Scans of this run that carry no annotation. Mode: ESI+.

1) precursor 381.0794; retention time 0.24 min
mz,intensity
381.079,100

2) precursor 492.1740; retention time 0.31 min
mz,intensity
102.054,3
104.052,24
105.055,1
106.048,1
133.031,41
134.034,3
135.027,2
150.057,100
151.060,8
152.054,4

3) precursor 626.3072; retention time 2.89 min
mz,intensity
367.248,2
384.271,7
476.999,3
478.987,3
541.013,11
542.008,3
559.024,5
622.029,7
623.032,100
624.032,21

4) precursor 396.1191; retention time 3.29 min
mz,intensity
243.087,20
331.076,5
335.063,8
349.082,12
359.064,5
373.080,5
377.146,14
391.093,5
393.209,100
394.213,40

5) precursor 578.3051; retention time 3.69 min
mz,intensity
86.096,8
173.091,100
228.132,6
399.236,8
500.271,6
511.260,6
528.279,14

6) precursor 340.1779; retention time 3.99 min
mz,intensity
89.060,72
120.081,88
131.003,85
161.067,100
337.669,100

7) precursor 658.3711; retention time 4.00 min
mz,intensity
287.051,8
658.373,100

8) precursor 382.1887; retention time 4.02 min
mz,intensity
202.113,34
379.683,25
382.188,100

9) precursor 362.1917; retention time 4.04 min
mz,intensity
89.060,21
133.085,26
181.040,13
338.168,13
359.684,22
360.180,17
362.189,100

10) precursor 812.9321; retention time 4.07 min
mz,intensity
284.124,100
285.129,20
369.213,19
397.210,42
496.273,19
625.320,20
633.817,19
642.348,32
690.364,19
690.865,14

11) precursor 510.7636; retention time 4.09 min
mz,intensity
129.102,16
146.059,22
159.092,18
183.149,13
186.123,8
188.071,100
189.075,14
205.096,20
457.241,8
475.252,11

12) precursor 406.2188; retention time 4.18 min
mz,intensity
89.059,22
133.086,11
218.100,6
403.214,11
403.708,7
406.219,100

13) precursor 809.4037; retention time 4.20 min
mz,intensity
183.149,84
205.098,14
211.145,54
245.114,28
268.165,13
415.235,59
416.238,14
489.236,15
707.353,13
809.402,100

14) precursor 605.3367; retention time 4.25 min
mz,intensity
129.066,8
172.072,6
188.103,7
216.098,100
217.100,9
233.130,15
261.124,16
287.136,88
288.139,12
355.198,7

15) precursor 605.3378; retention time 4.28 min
mz,intensity
136.075,8
188.104,9
216.099,100
217.102,9
233.129,14
242.114,7
261.124,16
287.136,77
288.139,10
355.200,7

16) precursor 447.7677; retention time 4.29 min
mz,intensity
89.060,4
124.081,2
133.088,5
136.076,2
177.115,4
333.079,43
334.086,7
335.090,3
445.206,100
446.211,30

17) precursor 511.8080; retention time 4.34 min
mz,intensity
89.060,63
136.077,90
185.163,91
233.130,100
239.160,49
261.123,86
333.067,68
405.729,57
419.243,49
435.034,53

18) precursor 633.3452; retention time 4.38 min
mz,intensity
89.060,21
133.086,22
325.167,8
333.064,17
393.214,7
481.265,14
630.336,25
630.833,11
631.339,11
633.340,100

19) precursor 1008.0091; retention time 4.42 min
mz,intensity
183.150,14
211.145,23
212.105,9
325.189,14
415.237,47
416.239,11
422.242,6
535.327,6
546.278,6
1008.008,100

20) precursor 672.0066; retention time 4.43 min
mz,intensity
89.061,15
133.087,18
159.090,14
183.152,31
188.071,100
189.073,16
205.098,40
211.145,15
212.105,26
325.186,14

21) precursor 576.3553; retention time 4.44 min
mz,intensity
86.097,12
127.086,9
155.083,11
185.166,55
213.161,17
229.155,100
230.159,9
393.228,10
410.259,11
441.763,10

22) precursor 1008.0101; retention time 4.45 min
mz,intensity
183.150,19
205.099,7
211.145,21
212.105,12
325.190,17
415.237,59
416.235,8
535.332,9
905.464,8
1008.009,100

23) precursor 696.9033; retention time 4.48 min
mz,intensity
87.046,18
89.060,57
111.043,16
133.086,100
155.069,15
177.114,34
305.164,14
437.239,13
481.263,21
525.293,15

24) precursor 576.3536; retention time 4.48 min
mz,intensity
123.117,21
159.064,44
202.112,9
216.123,100
217.127,12
229.155,20
360.168,75
361.172,13
373.200,14
574.291,34

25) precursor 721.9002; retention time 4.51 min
mz,intensity
89.060,19
133.086,44
177.113,19
393.212,9
481.265,9
525.298,12
718.390,18
718.884,20
719.388,13
721.901,100

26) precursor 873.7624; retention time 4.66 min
mz,intensity
183.151,52
188.072,75
205.099,54
211.146,42
212.103,21
318.185,21
415.238,100
416.240,29
605.263,30
718.349,49

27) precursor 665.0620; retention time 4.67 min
mz,intensity
141.104,19
167.083,18
169.100,14
183.149,23
188.072,61
205.097,16
212.104,23
534.223,27
605.266,21
622.038,100

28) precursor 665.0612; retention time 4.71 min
mz,intensity
120.082,11
267.150,5
498.386,6
540.008,8
622.035,100
623.035,13

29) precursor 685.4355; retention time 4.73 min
mz,intensity
183.150,75
211.146,100
217.135,43
231.173,33
245.131,80
324.232,46
342.183,29
441.313,92
455.271,40
685.435,65

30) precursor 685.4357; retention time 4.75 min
mz,intensity
183.151,86
211.147,100
217.135,49
231.172,36
245.130,77
324.233,44
342.186,39
441.313,78
455.271,23
685.439,47

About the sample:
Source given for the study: food metagenome
Mass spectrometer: maXis
Setting: liquid
Material: Infant_formula_NFS
Method: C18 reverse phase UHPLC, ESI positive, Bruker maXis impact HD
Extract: ethanol-water (9:1)
Food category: food_source_plant
Study: GFOP - Food - Beverage - Data set 1
